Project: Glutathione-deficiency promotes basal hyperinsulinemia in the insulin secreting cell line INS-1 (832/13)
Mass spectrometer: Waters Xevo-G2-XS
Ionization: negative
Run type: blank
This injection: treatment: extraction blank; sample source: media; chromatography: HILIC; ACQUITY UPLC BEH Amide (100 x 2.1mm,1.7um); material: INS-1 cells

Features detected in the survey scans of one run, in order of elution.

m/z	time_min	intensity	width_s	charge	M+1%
1060.003	5.25	3.9e3	6	-	-
1169.997	5.25	3.7e3	15	-	-
1067.514	5.25	3.4e3	5	-	-
608.984	5.25	9.1e3	9	-	-
210.008	5.25	6.7e3	8	-	-
526.983	5.25	5.8e3	16	-	-
1123.989	5.25	4.2e3	13	-	-
429.017	5.25	3.1e3	3	-	-
608.085	5.25	3.0e3	3	-	-
1154.976	5.25	3.0e3	2	-	-
854.994	5.26	1.3e4	19	1	24
223.289	5.26	9.3e3	3	-	-
1040.984	5.26	8.8e3	19	-	-
1086.987	5.26	7.8e3	9	1	38
1188.974	5.26	4.4e3	7	-	-
985.331	5.26	4.4e3	2	-	-
362.983	5.26	3.9e3	5	-	-
1108.971	5.26	3.6e3	3	-	-
876.979	5.26	3.2e3	4	-	-
1095.978	5.26	3.0e3	2	-	-
59.014	5.26	2.0e4	23	-	-
1106.977	5.26	6.3e3	5	-	-
1119.998	5.26	5.5e3	3	-	-
922.985	5.26	4.5e3	10	-	-
1161.498	5.26	3.9e3	3	-	-
896.003	5.26	3.8e3	3	-	-
978.003	5.26	3.6e3	3	2	65
362.979	5.26	3.5e3	5	-	-
1079.492	5.26	3.4e3	3	-	-
1038.487	5.26	3.4e3	3	-	-
1120.497	5.26	3.2e3	2	-	-
1026.963	5.26	3.1e3	3	-	-
996.988	5.27	8.5e3	3	-	-
955.986	5.27	8.2e3	2	-	-
1037.993	5.27	6.7e3	3	-	-
1160.991	5.27	6.4e3	3	-	-
874.489	5.27	4.5e3	3	-	-
997.492	5.27	4.1e3	2	-	-
915.486	5.27	4.0e3	3	2	61
1154.487	5.27	3.8e3	2	-	-
1006.984	5.27	3.4e3	2	-	-
1195.494	5.27	3.1e3	2	-	-
758.980	5.27	3.0e3	3	-	-
447.032	5.27	3.0e3	6	-	-
591.021	5.27	3.4e4	4	1	15
874.976	5.27	3.1e4	4	1	21
832.982	5.27	1.2e4	3	-	-
873.984	5.27	9.8e3	3	-	-
1024.991	5.27	8.6e3	3	-	-
989.981	5.27	7.5e3	3	1	39
1078.983	5.27	7.1e3	4	-	-
1071.988	5.27	6.9e3	3	1	52
957.982	5.27	6.8e3	8	-	-
813.992	5.27	4.6e3	3	-	-
1146.975	5.27	4.1e3	3	-	-
1072.488	5.27	3.7e3	3	2	97
1031.487	5.27	3.7e3	2	-	-
949.486	5.27	3.6e3	3	-	-
1113.492	5.27	3.3e3	2	-	-
1076.959	5.28	3.2e4	3	1	25
1158.962	5.28	2.9e4	3	1	26
926.969	5.28	2.6e4	3	1	22
942.988	5.28	1.2e4	4	-	-
791.981	5.28	1.2e4	3	-	-
750.976	5.28	1.1e4	3	1	21
825.975	5.28	1.1e4	3	1	23
866.979	5.28	1.1e4	2	1	20
914.985	5.28	9.8e3	3	1	25
907.981	5.28	9.2e3	3	-	-
709.976	5.28	7.3e3	3	-	-
967.965	5.28	6.5e3	3	1	38
900.964	5.28	6.4e3	2	-	-
1001.965	5.28	6.2e3	2	-	-
859.968	5.28	5.9e3	3	-	-
1049.972	5.28	5.5e3	3	-	-
1083.965	5.28	5.3e3	3	-	-
982.976	5.28	5.3e3	3	-	-
128.003	5.28	4.9e3	12	-	-
792.483	5.28	4.9e3	3	-	-
1131.978	5.28	4.9e3	3	1	44
833.486	5.28	4.8e3	3	-	-
867.479	5.28	4.7e3	3	-	-
908.484	5.28	4.7e3	3	-	-
785.475	5.28	4.6e3	4	2	50
1023.977	5.28	4.5e3	2	-	-
826.480	5.28	4.4e3	3	2	59
668.975	5.28	4.4e3	3	-	-
731.992	5.28	4.3e3	3	-	-
751.478	5.28	3.9e3	4	2	61
1105.978	5.28	3.8e3	3	-	-
990.484	5.28	3.8e3	3	2	77
1095.955	5.28	3.8e3	2	-	-
238.094	5.28	3.5e3	4	-	-
908.972	5.28	3.2e3	3	-	-
1043.468	5.28	3.1e3	2	-	-
560.975	5.28	3.6e4	5	1	11
792.972	5.28	3.0e4	4	1	18
263.010	5.28	1.5e4	7	-	-
495.002	5.28	1.3e4	6	-	-
413.001	5.28	1.1e4	6	-	-
